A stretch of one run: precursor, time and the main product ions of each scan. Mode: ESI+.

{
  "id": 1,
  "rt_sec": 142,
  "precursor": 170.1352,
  "moz": [111.042, 112.072, 122.062, 123.078, 124.113, 125.103, 134.095, 140.077, 142.044, 151.076, 152.107, 153.112, 159.002, 163.049],
  "rel_int": [4, 5, 4, 10, 11, 5, 8, 4, 4, 7, 100, 9, 5, 5]
}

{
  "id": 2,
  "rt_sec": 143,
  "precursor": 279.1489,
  "moz": [103.054, 119.085, 120.080, 130.082, 132.101, 149.020, 153.052, 183.102, 184.045, 184.182, 201.091, 237.157, 248.066, 259.024],
  "rel_int": [16, 15, 100, 13, 23, 15, 29, 17, 16, 16, 13, 14, 13, 20]
}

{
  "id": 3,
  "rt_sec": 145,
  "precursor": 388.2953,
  "moz": [133.086, 177.111, 190.119, 207.135, 209.152, 221.136, 239.150, 283.177, 327.200, 353.216, 371.228, 372.232, 373.228],
  "rel_int": [32, 24, 3, 4, 3, 13, 6, 8, 12, 3, 100, 19, 5]
}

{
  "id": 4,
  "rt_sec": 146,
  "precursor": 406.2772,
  "moz": [102.053, 110.099, 129.103, 155.088, 175.074, 182.057, 208.138, 257.151, 272.123, 325.118, 337.151, 372.204, 400.234, 402.968],
  "rel_int": [71, 52, 100, 60, 69, 52, 50, 50, 62, 52, 58, 50, 77, 52]
}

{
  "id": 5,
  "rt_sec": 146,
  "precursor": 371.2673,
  "moz": [105.033, 133.086, 134.089, 175.095, 177.111, 178.127, 183.072, 221.137, 239.153, 261.145, 265.167, 283.179, 309.190, 327.204],
  "rel_int": [10, 100, 14, 12, 49, 16, 11, 32, 12, 11, 13, 11, 13, 18]
}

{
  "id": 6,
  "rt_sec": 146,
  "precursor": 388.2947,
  "moz": [133.086, 177.112, 189.124, 221.140, 222.142, 239.149, 249.072, 265.164, 276.160, 283.179, 327.199, 371.228, 372.231, 373.238],
  "rel_int": [42, 25, 5, 8, 6, 4, 3, 4, 4, 8, 11, 100, 28, 9]
}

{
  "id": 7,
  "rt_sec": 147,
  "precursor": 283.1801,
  "moz": [95.051, 103.076, 119.089, 181.186, 195.114, 215.207, 222.107, 243.137, 247.132, 263.131, 265.141, 266.136, 281.089, 281.139],
  "rel_int": [38, 44, 41, 41, 41, 41, 40, 43, 38, 60, 100, 68, 59, 78]
}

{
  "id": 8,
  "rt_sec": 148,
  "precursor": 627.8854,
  "moz": [110.072, 215.101, 253.092, 283.152, 284.157, 337.194, 343.199, 352.159, 390.218, 411.710, 461.245, 480.218, 503.791, 529.302],
  "rel_int": [95, 46, 73, 80, 43, 40, 48, 100, 43, 46, 39, 77, 46, 48]
}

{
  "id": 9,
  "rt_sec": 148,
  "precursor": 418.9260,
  "moz": [106.049, 110.072, 129.066, 187.105, 203.073, 221.077, 253.092, 334.156, 337.195, 352.163, 383.866, 384.207, 412.879, 413.210],
  "rel_int": [96, 49, 17, 16, 20, 59, 32, 33, 17, 29, 27, 55, 100, 48]
}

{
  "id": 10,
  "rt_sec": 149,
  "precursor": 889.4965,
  "moz": [159.079, 186.111, 187.111, 193.083, 199.113, 201.123, 219.139, 229.118, 265.144, 266.146, 283.155, 445.204, 446.212, 708.150],
  "rel_int": [10, 9, 11, 8, 15, 11, 11, 8, 100, 19, 15, 26, 10, 10]
}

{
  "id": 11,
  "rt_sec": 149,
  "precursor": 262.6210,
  "moz": [98.974, 144.096, 145.100, 147.079, 151.066, 157.101, 159.116, 191.064, 209.151, 244.166, 251.085, 260.161, 260.185, 261.110],
  "rel_int": [54, 30, 45, 32, 24, 33, 24, 31, 33, 41, 90, 45, 43, 100]
}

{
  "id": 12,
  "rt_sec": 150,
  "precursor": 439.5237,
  "moz": [106.049, 110.071, 129.101, 253.095, 254.090, 263.149, 298.137, 355.164, 430.471, 430.723, 434.975, 435.224, 435.477, 437.740],
  "rel_int": [42, 74, 80, 50, 35, 32, 30, 32, 100, 72, 69, 84, 70, 30]
}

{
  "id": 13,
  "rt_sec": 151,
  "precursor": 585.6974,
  "moz": [120.078, 127.066, 149.059, 245.078, 267.161, 283.148, 337.102, 338.109, 365.137, 389.156, 436.210, 458.224, 486.984, 582.993],
  "rel_int": [39, 37, 38, 50, 42, 38, 100, 52, 50, 45, 37, 58, 39, 40]
}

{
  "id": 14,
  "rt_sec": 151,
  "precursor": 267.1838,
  "moz": [89.897, 121.061, 131.085, 169.105, 181.116, 184.061, 205.124, 209.045, 209.113, 226.107, 231.133, 250.077, 265.102, 265.145],
  "rel_int": [25, 49, 29, 33, 30, 33, 35, 25, 44, 28, 27, 100, 51, 41]
}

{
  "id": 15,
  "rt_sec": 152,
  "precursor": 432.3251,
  "moz": [131.067, 133.086, 175.097, 177.111, 178.114, 221.139, 239.150, 265.163, 283.172, 309.189, 327.197, 371.226, 415.253, 416.259],
  "rel_int": [4, 20, 4, 15, 7, 7, 3, 5, 5, 5, 3, 6, 100, 12]
}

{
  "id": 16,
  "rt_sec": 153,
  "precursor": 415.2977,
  "moz": [131.070, 133.086, 134.089, 135.105, 177.112, 221.140, 237.129, 239.153, 283.178, 309.189, 327.199, 371.225, 400.199, 407.242],
  "rel_int": [9, 100, 19, 19, 84, 36, 22, 16, 12, 11, 19, 26, 13, 11]
}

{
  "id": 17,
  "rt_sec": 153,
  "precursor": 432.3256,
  "moz": [133.086, 177.112, 221.137, 233.082, 265.162, 283.175, 309.192, 327.201, 371.226, 397.238, 415.255, 416.258, 417.257, 430.204],
  "rel_int": [32, 19, 15, 3, 7, 4, 6, 5, 5, 3, 100, 26, 3, 3]
}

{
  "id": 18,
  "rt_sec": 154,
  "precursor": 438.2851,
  "moz": [95.049, 98.985, 156.082, 240.126, 262.109, 265.144, 267.077, 292.157, 306.145, 316.189, 329.095, 334.720, 343.109, 413.032],
  "rel_int": [80, 80, 100, 87, 77, 77, 93, 77, 80, 80, 77, 80, 77, 80]
}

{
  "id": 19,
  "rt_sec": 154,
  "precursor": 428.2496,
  "moz": [120.074, 125.001, 184.073, 251.157, 333.072, 337.023, 338.188, 351.106, 361.191, 383.081, 393.723, 410.191, 415.256, 419.205],
  "rel_int": [26, 100, 80, 31, 26, 30, 26, 27, 35, 28, 30, 47, 43, 26]
}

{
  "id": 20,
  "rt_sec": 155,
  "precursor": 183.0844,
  "moz": [95.049, 97.028, 123.044, 124.047, 125.024, 139.046, 140.047, 141.050, 147.033, 153.060, 155.070, 156.073, 159.968, 161.044],
  "rel_int": [27, 5, 100, 20, 5, 4, 20, 5, 3, 3, 58, 10, 4, 3]
}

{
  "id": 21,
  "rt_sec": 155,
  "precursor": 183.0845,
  "moz": [95.049, 96.055, 97.029, 97.969, 123.044, 124.046, 125.023, 139.037, 140.048, 155.070, 156.076, 157.072, 165.089, 181.049],
  "rel_int": [15, 3, 3, 2, 100, 8, 3, 2, 27, 42, 5, 2, 3, 5]
}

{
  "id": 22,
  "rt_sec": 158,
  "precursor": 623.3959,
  "moz": [234.086, 279.136, 281.139, 283.150, 307.113, 307.149, 309.131, 311.150, 325.165, 337.104, 365.134, 366.144, 550.718, 621.871],
  "rel_int": [11, 12, 18, 19, 14, 13, 100, 13, 14, 45, 14, 13, 10, 11]
}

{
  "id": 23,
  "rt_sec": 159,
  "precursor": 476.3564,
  "moz": [133.086, 134.086, 167.066, 177.112, 219.126, 221.138, 265.167, 309.192, 371.228, 415.254, 441.268, 459.279, 460.281, 461.285],
  "rel_int": [20, 3, 2, 32, 2, 11, 8, 5, 6, 4, 3, 100, 25, 10]
}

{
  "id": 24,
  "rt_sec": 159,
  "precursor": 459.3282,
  "moz": [133.086, 134.087, 155.004, 177.113, 200.097, 211.077, 221.137, 265.164, 289.104, 309.118, 320.147, 328.208, 399.047, 415.252],
  "rel_int": [100, 22, 8, 52, 8, 10, 49, 11, 12, 13, 8, 10, 9, 14]
}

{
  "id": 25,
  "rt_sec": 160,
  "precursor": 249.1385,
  "moz": [115.054, 116.060, 128.062, 129.069, 131.084, 141.070, 145.063, 159.079, 187.075, 189.091, 204.079, 219.100, 221.116, 231.102],
  "rel_int": [57, 28, 66, 38, 30, 45, 25, 43, 100, 39, 37, 28, 53, 45]
}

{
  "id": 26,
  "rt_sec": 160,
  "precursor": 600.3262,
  "moz": [129.068, 159.078, 172.050, 187.076, 189.093, 204.077, 221.117, 249.113, 250.115, 251.127, 267.122, 268.129, 269.125, 365.138],
  "rel_int": [5, 6, 5, 4, 6, 6, 5, 100, 16, 14, 37, 8, 5, 4]
}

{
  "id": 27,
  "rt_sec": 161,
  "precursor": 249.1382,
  "moz": [91.053, 115.054, 128.062, 129.070, 143.051, 157.063, 159.081, 161.058, 187.075, 189.090, 199.075, 219.099, 231.103, 232.098],
  "rel_int": [19, 30, 28, 34, 27, 44, 56, 19, 100, 63, 19, 35, 44, 21]
}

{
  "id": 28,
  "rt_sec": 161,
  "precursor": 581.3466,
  "moz": [204.131, 249.111, 250.118, 265.140, 267.120, 267.156, 268.127, 282.166, 301.167, 337.104, 338.103, 365.131, 417.163, 579.795],
  "rel_int": [36, 68, 34, 98, 46, 100, 35, 45, 41, 82, 69, 46, 66, 39]
}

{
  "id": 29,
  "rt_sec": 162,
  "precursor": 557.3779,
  "moz": [155.074, 181.047, 182.054, 225.077, 309.162, 337.096, 338.116, 343.098, 369.212, 397.179, 454.274, 523.162, 543.302, 555.273],
  "rel_int": [28, 100, 34, 40, 37, 45, 38, 72, 30, 29, 31, 32, 100, 41]
}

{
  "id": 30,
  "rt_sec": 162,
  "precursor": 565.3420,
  "moz": [158.103, 251.122, 255.095, 316.062, 337.104, 360.198, 365.136, 466.234, 486.177, 507.693, 547.527, 557.298, 558.326, 560.023],
  "rel_int": [37, 48, 40, 40, 52, 39, 100, 39, 37, 39, 40, 49, 37, 46]
}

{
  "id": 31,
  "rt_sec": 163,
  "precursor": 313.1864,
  "moz": [103.054, 105.033, 120.081, 125.097, 149.059, 150.062, 150.093, 151.039, 163.033, 169.051, 175.080, 225.088, 295.080, 295.156],
  "rel_int": [12, 53, 50, 13, 100, 15, 8, 32, 8, 12, 9, 10, 10, 9]
}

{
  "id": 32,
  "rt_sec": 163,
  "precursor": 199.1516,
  "moz": [93.069, 105.033, 107.049, 111.121, 114.064, 117.933, 119.085, 139.040, 160.064, 165.129, 169.165, 176.058, 177.043, 197.115],
  "rel_int": [78, 65, 57, 62, 62, 54, 54, 65, 65, 68, 78, 100, 62, 100]
}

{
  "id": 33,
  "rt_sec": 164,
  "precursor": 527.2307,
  "moz": [153.055, 154.059, 181.048, 185.079, 197.052, 199.062, 219.104, 273.075, 283.152, 310.126, 325.095, 343.106, 365.134, 525.286],
  "rel_int": [6, 5, 31, 8, 4, 10, 4, 4, 4, 5, 4, 13, 4, 100]
}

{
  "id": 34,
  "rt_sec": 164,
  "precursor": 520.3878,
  "moz": [131.071, 133.086, 177.111, 178.114, 219.121, 221.138, 239.148, 265.166, 309.191, 415.254, 459.278, 503.306, 504.309, 505.313],
  "rel_int": [4, 24, 16, 6, 3, 11, 3, 8, 6, 4, 4, 100, 30, 8]
}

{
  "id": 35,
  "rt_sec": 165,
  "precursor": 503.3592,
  "moz": [133.085, 177.111, 178.117, 181.057, 187.138, 207.101, 221.138, 239.043, 265.168, 309.188, 356.221, 393.139, 397.230, 415.256],
  "rel_int": [100, 49, 10, 9, 8, 10, 12, 8, 16, 11, 13, 8, 14, 8]
}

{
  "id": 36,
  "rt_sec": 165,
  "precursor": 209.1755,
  "moz": [91.054, 105.032, 107.049, 118.045, 119.049, 147.044, 148.045, 149.023, 149.060, 157.036, 175.039, 176.043, 192.042, 207.066],
  "rel_int": [11, 15, 10, 9, 33, 92, 12, 22, 17, 12, 100, 19, 49, 87]
}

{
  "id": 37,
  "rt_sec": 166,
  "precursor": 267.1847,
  "moz": [109.098, 123.086, 128.056, 155.103, 157.062, 163.115, 179.067, 188.113, 207.063, 208.067, 226.996, 249.116, 265.108, 265.142],
  "rel_int": [26, 26, 28, 26, 40, 30, 25, 28, 56, 25, 25, 29, 100, 59]
}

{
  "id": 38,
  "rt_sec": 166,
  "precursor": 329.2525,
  "moz": [105.035, 119.046, 149.059, 155.021, 175.039, 193.122, 197.043, 207.069, 275.195, 282.082, 284.120, 294.159, 295.191, 327.215],
  "rel_int": [19, 9, 100, 8, 12, 10, 9, 11, 11, 9, 9, 10, 11, 13]
}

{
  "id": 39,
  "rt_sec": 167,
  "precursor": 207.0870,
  "moz": [91.056, 107.048, 119.047, 120.052, 127.079, 147.043, 148.046, 149.097, 157.046, 171.117, 175.039, 179.072, 189.124, 192.042],
  "rel_int": [17, 16, 44, 9, 8, 43, 8, 29, 12, 8, 100, 10, 8, 20]
}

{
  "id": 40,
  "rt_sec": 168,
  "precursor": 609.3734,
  "moz": [120.078, 241.082, 265.139, 267.161, 295.156, 307.159, 337.104, 365.139, 399.249, 415.111, 466.478, 505.299, 554.246, 607.357],
  "rel_int": [25, 17, 19, 27, 17, 29, 34, 100, 20, 18, 18, 18, 18, 22]
}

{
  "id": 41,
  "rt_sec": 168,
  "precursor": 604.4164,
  "moz": [137.063, 155.070, 219.124, 241.215, 291.120, 293.132, 299.162, 305.151, 365.136, 489.782, 490.146, 584.368, 587.326, 588.329],
  "rel_int": [12, 12, 13, 11, 19, 13, 12, 14, 24, 11, 11, 10, 100, 36]
}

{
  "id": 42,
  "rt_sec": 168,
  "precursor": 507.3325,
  "moz": [93.048, 177.164, 181.048, 213.186, 215.192, 253.101, 265.104, 277.101, 277.141, 291.040, 337.110, 358.096, 499.288, 505.131],
  "rel_int": [5, 13, 8, 13, 4, 4, 5, 6, 4, 5, 6, 5, 4, 100]
}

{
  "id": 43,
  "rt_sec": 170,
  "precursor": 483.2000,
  "moz": [151.036, 151.056, 153.053, 181.049, 182.053, 231.067, 241.070, 283.079, 283.154, 313.093, 325.087, 326.101, 337.103, 343.100],
  "rel_int": [7, 8, 18, 100, 16, 10, 10, 10, 9, 6, 13, 8, 11, 12]
}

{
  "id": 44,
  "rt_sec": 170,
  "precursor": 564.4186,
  "moz": [133.085, 177.111, 221.141, 222.141, 250.115, 251.127, 307.153, 309.193, 337.104, 338.104, 397.246, 547.335, 548.342, 549.340],
  "rel_int": [39, 19, 21, 12, 18, 20, 12, 13, 30, 12, 14, 100, 26, 20]
}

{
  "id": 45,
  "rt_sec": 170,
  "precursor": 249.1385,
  "moz": [115.054, 117.068, 128.058, 141.070, 156.056, 157.061, 161.059, 161.094, 172.048, 187.073, 189.093, 204.080, 216.080, 234.087],
  "rel_int": [100, 46, 89, 62, 59, 49, 46, 46, 61, 98, 62, 45, 45, 50]
}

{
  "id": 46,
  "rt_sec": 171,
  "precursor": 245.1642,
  "moz": [97.102, 99.042, 105.067, 107.086, 121.065, 125.095, 143.026, 151.076, 167.105, 169.060, 171.102, 189.112, 207.046, 227.128],
  "rel_int": [17, 9, 10, 20, 14, 47, 10, 21, 13, 11, 100, 51, 10, 42]
}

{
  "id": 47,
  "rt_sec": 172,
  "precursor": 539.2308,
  "moz": [140.047, 151.040, 153.050, 181.049, 182.052, 197.078, 199.056, 227.124, 325.092, 337.105, 338.107, 343.103, 376.153, 537.086],
  "rel_int": [9, 9, 8, 100, 16, 20, 24, 7, 12, 21, 15, 30, 8, 7]
}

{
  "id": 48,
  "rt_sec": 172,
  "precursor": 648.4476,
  "moz": [161.112, 169.015, 239.160, 267.166, 305.179, 307.152, 309.164, 335.140, 337.104, 338.108, 393.209, 402.163, 631.354, 632.356],
  "rel_int": [11, 9, 9, 12, 10, 13, 9, 15, 100, 33, 16, 9, 73, 26]
}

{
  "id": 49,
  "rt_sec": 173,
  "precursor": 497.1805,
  "moz": [181.049, 182.052, 199.060, 267.156, 268.159, 303.085, 325.091, 326.098, 327.098, 337.105, 338.109, 343.102, 347.108, 495.181],
  "rel_int": [100, 11, 10, 9, 8, 5, 16, 7, 6, 18, 11, 16, 6, 9]
}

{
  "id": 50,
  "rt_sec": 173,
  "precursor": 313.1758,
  "moz": [105.033, 122.062, 133.063, 149.059, 151.039, 201.068, 209.118, 223.127, 234.172, 236.083, 249.089, 277.123, 278.125, 295.133],
  "rel_int": [39, 7, 7, 100, 10, 10, 8, 7, 8, 9, 12, 13, 9, 9]
}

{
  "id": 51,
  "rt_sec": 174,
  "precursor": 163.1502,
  "moz": [89.061, 101.098, 102.100, 103.106, 105.033, 106.036, 107.070, 108.073, 123.081, 128.059, 131.048, 145.016, 151.071, 161.059],
  "rel_int": [7, 23, 5, 5, 32, 11, 100, 6, 6, 7, 6, 7, 5, 5]
}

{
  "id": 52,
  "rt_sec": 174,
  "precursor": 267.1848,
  "moz": [133.102, 153.081, 171.117, 182.105, 183.105, 184.105, 185.079, 191.146, 193.100, 209.114, 233.151, 249.122, 249.149, 265.136],
  "rel_int": [28, 27, 41, 100, 44, 50, 47, 27, 27, 42, 40, 35, 41, 50]
}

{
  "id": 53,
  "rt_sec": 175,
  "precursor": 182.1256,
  "moz": [100.989, 107.071, 129.021, 131.038, 145.017, 147.033, 149.047, 154.075, 163.029, 163.133, 164.136, 165.138],
  "rel_int": [2, 16, 3, 4, 2, 2, 2, 8, 4, 100, 9, 2]
}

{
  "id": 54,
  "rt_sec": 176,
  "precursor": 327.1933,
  "moz": [107.070, 122.036, 133.065, 137.060, 152.087, 163.075, 163.133, 164.072, 164.136, 195.080, 227.073, 295.135, 301.126, 325.200],
  "rel_int": [42, 13, 15, 34, 8, 36, 100, 10, 19, 8, 15, 21, 10, 22]
}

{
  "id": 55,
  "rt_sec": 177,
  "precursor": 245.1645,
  "moz": [97.099, 107.087, 125.095, 126.098, 135.084, 143.108, 153.090, 171.101, 172.106, 189.112, 190.112, 219.089, 227.127, 228.130],
  "rel_int": [11, 11, 75, 25, 16, 14, 8, 58, 23, 100, 10, 10, 44, 8]
}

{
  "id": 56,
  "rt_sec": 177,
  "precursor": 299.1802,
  "moz": [92.057, 101.059, 103.037, 105.070, 107.085, 111.043, 119.082, 129.055, 135.080, 136.084, 147.064, 148.069, 165.076, 183.104],
  "rel_int": [5, 5, 7, 11, 29, 11, 5, 54, 100, 9, 26, 9, 11, 6]
}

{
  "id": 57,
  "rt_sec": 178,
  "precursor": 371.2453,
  "moz": [109.062, 117.071, 119.083, 122.074, 133.101, 134.105, 135.082, 137.095, 138.100, 191.142, 192.148, 209.155, 210.155, 369.218],
  "rel_int": [12, 28, 13, 12, 72, 13, 13, 52, 14, 100, 21, 32, 17, 15]
}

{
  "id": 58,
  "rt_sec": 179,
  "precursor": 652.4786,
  "moz": [133.086, 177.110, 309.176, 335.106, 337.104, 338.109, 367.212, 397.241, 487.818, 561.539, 564.922, 635.385, 636.383, 637.395],
  "rel_int": [7, 11, 6, 5, 100, 16, 6, 6, 5, 5, 5, 31, 11, 9]
}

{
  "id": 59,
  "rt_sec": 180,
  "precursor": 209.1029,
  "moz": [105.034, 107.051, 118.040, 121.064, 131.048, 145.028, 147.043, 149.059, 153.054, 177.054, 178.058, 181.088, 191.070, 192.073],
  "rel_int": [6, 6, 7, 12, 9, 18, 8, 35, 10, 100, 12, 13, 43, 6]
}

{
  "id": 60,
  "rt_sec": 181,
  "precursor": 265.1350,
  "moz": [102.046, 115.054, 117.071, 145.065, 147.042, 173.058, 190.063, 203.071, 205.085, 209.118, 217.085, 218.087, 235.098, 247.095],
  "rel_int": [16, 33, 18, 23, 11, 77, 55, 36, 100, 30, 44, 16, 19, 11]
}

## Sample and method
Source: Homo sapiens
MS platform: maXis
Material: skin swab
Project: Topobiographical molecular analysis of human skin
